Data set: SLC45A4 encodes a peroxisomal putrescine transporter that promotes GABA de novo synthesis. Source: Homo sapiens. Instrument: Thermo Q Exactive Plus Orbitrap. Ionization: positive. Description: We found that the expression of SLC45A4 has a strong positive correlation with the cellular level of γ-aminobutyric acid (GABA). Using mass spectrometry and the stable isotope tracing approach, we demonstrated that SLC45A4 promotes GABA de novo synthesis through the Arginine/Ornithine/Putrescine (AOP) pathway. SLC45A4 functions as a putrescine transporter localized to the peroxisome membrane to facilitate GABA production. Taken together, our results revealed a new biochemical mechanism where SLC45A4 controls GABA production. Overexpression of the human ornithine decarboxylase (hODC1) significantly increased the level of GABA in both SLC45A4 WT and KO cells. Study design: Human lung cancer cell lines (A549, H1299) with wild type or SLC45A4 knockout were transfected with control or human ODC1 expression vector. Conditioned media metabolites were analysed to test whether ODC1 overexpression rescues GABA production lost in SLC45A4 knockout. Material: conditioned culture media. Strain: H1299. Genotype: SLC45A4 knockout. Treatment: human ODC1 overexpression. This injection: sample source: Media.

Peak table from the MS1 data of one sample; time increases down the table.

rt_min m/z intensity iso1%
4.50 130.061 5.9e4 -
4.50 266.175 5.9e4 -
4.50 222.113 5.1e4 -
4.50 145.097 5.0e4 -
4.50 324.202 5.0e4 -
4.50 291.253 4.7e4 -
4.50 276.003 4.7e4 -
4.50 113.035 4.5e4 -
4.50 167.013 1.2e5 -
4.50 188.128 6.0e4 -
4.50 167.107 5.1e4 -
4.50 213.160 4.8e4 -
4.50 97.065 4.5e4 -
4.51 372.223 1.1e5 -
4.51 135.003 1.0e5 -
4.51 270.279 6.7e4 -
4.51 183.077 6.0e4 -
4.51 174.113 5.1e4 -
4.51 210.185 5.0e4 -
4.51 325.213 4.9e4 -
4.51 280.176 4.6e4 -
4.51 139.087 4.6e4 -
4.51 123.081 4.5e4 -
4.51 272.259 4.5e4 -
4.52 222.149 6.0e4 -
4.52 169.978 5.9e4 -
4.52 129.019 5.4e4 -
4.52 172.097 5.4e4 -
4.52 248.043 4.7e4 -
4.52 226.180 1.9e5 -
4.52 244.191 1.1e5 -
4.52 101.060 6.9e4 -
4.52 680.480 6.1e4 -
4.52 256.155 6.0e4 -
4.52 153.077 5.3e4 -
4.53 315.123 2.3e5 -
4.53 371.316 1.6e5 -
4.53 244.998 1.1e5 -
4.53 200.128 1.1e5 -
4.53 84.056 7.8e4 -
